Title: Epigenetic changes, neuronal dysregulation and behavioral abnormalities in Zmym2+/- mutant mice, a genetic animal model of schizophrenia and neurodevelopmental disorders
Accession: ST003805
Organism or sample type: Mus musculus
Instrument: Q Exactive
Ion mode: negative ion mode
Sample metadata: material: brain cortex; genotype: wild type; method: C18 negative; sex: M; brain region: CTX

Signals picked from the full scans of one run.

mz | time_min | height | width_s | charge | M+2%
107.044 | 18.39 | 5.2e5 | 1 | - | -
150.011 | 18.42 | 2.5e5 | 2 | - | -
131.036 | 18.42 | 8.3e5 | 1 | - | -
130.041 | 18.42 | 2.7e5 | 1 | - | -
107.036 | 18.43 | 5.3e5 | 1 | - | -
145.052 | 18.43 | 2.5e5 | 1 | - | -
158.939 | 18.48 | 1.4e6 | 2 | - | -
135.895 | 18.48 | 8.5e5 | 2 | - | -
149.988 | 18.49 | 6.0e5 | 5 | - | -
150.012 | 18.50 | 2.4e5 | 2 | - | -
145.052 | 18.51 | 6.7e5 | 2 | - | -
107.044 | 18.51 | 6.0e5 | 2 | - | -
90.009 | 18.51 | 4.1e5 | 2 | - | -
107.036 | 18.51 | 7.4e5 | 2 | 1 | -
131.036 | 18.52 | 1.7e6 | 3 | 1 | -
107.036 | 18.52 | 1.5e6 | 2 | 1 | -
149.989 | 18.52 | 6.1e5 | 7 | - | -
172.063 | 18.52 | 4.3e5 | 2 | 1 | -
158.939 | 18.54 | 1.5e6 | 2 | - | -
135.895 | 18.54 | 9.9e5 | 6 | - | -
146.011 | 18.54 | 9.5e5 | 2 | - | -
145.052 | 18.54 | 9.2e5 | 1 | 1 | -
83.025 | 18.54 | 8.5e5 | 2 | - | -
110.008 | 18.54 | 7.1e5 | 9 | - | -
149.988 | 18.54 | 6.6e5 | 9 | - | -
130.041 | 18.54 | 5.8e5 | 2 | - | -
133.052 | 18.54 | 4.5e5 | 2 | 1 | -
90.009 | 18.54 | 4.5e5 | 1 | - | -
157.052 | 18.54 | 4.4e5 | 2 | - | -
89.024 | 18.54 | 4.3e5 | 9 | - | -
120.057 | 18.54 | 3.9e5 | 2 | - | -
118.041 | 18.54 | 3.0e5 | 1 | - | -
92.025 | 18.54 | 2.7e5 | 1 | - | -
213.089 | 18.54 | 2.7e5 | 3 | 1 | -
171.067 | 18.54 | 2.6e5 | 2 | - | -
186.078 | 18.54 | 2.6e5 | 2 | - | -
132.057 | 18.54 | 2.5e5 | 2 | - | -
121.052 | 18.54 | 2.3e5 | 3 | - | -
131.036 | 18.57 | 1.1e6 | 2 | - | -
116.025 | 18.57 | 3.5e5 | 1 | - | -
141.020 | 18.57 | 2.7e5 | 1 | - | -
155.036 | 18.57 | 2.3e5 | 5 | - | -
107.036 | 18.58 | 1.2e6 | 2 | - | -
131.036 | 18.58 | 9.6e5 | 1 | - | -
146.011 | 18.58 | 8.4e5 | 3 | - | -
149.989 | 18.58 | 7.0e5 | 3 | - | -
145.052 | 18.58 | 6.1e5 | 2 | - | -
83.025 | 18.58 | 5.4e5 | 2 | 1 | -
149.976 | 18.58 | 2.9e5 | 2 | - | -
150.011 | 18.58 | 2.5e5 | 1 | - | -
133.052 | 18.58 | 2.6e5 | 2 | - | -
158.939 | 18.60 | 1.2e6 | 4 | - | -
136.892 | 18.60 | 2.2e6 | 3 | - | -
90.009 | 18.63 | 1.3e6 | 1 | - | -
131.036 | 18.63 | 1.0e6 | 1 | - | -
116.929 | 18.63 | 9.9e5 | 2 | - | -
107.036 | 18.63 | 8.1e5 | 1 | - | -
145.052 | 18.63 | 5.2e5 | 1 | - | -
116.025 | 18.63 | 5.0e5 | 1 | - | -
92.025 | 18.63 | 3.9e5 | 1 | - | -
135.895 | 18.63 | 7.3e5 | 4 | - | -
130.041 | 18.64 | 4.8e5 | 2 | - | -
131.036 | 18.67 | 2.0e6 | 1 | 1 | -
90.009 | 18.67 | 1.2e6 | 1 | - | -
107.036 | 18.67 | 1.1e6 | 1 | - | -
145.052 | 18.67 | 1.1e6 | 1 | - | -
146.011 | 18.67 | 8.7e5 | 4 | - | -
130.041 | 18.67 | 8.7e5 | 1 | - | -
116.025 | 18.67 | 7.0e5 | 1 | - | -
107.044 | 18.67 | 6.8e5 | 1 | - | -
157.052 | 18.67 | 6.2e5 | 1 | - | -
149.989 | 18.67 | 5.9e5 | 6 | - | -
92.025 | 18.67 | 4.3e5 | 1 | - | -
120.057 | 18.67 | 4.2e5 | 1 | 1 | -
91.030 | 18.67 | 4.0e5 | 1 | - | -
172.063 | 18.67 | 4.0e5 | 1 | - | -
118.041 | 18.67 | 3.9e5 | 1 | - | -
133.052 | 18.67 | 3.8e5 | 1 | - | -
117.020 | 18.67 | 3.6e5 | 1 | - | -
155.036 | 18.67 | 3.2e5 | 1 | - | -
186.078 | 18.67 | 2.8e5 | 1 | - | -
143.036 | 18.67 | 2.4e5 | 1 | - | -
159.067 | 18.67 | 2.2e5 | 1 | - | -
149.986 | 18.67 | 2.9e5 | 2 | - | -
90.009 | 18.69 | 7.6e5 | 1 | - | -
116.025 | 18.69 | 4.0e5 | 1 | - | -
145.052 | 18.70 | 9.6e5 | 1 | - | -
83.025 | 18.70 | 8.9e5 | 2 | 1 | -
107.044 | 18.70 | 8.0e5 | 2 | - | -
130.041 | 18.70 | 5.9e5 | 2 | 1 | 22
133.052 | 18.70 | 5.0e5 | 2 | - | -
172.063 | 18.70 | 4.0e5 | 1 | - | -
120.057 | 18.70 | 3.9e5 | 2 | - | -
118.041 | 18.70 | 3.7e5 | 1 | - | -
92.025 | 18.70 | 3.1e5 | 1 | - | -
132.057 | 18.70 | 2.9e5 | 2 | - | -
171.067 | 18.70 | 2.7e5 | 3 | 1 | -
147.068 | 18.70 | 2.5e5 | 2 | - | -
91.030 | 18.70 | 2.4e5 | 1 | - | -
213.089 | 18.70 | 2.3e5 | 2 | 1 | -
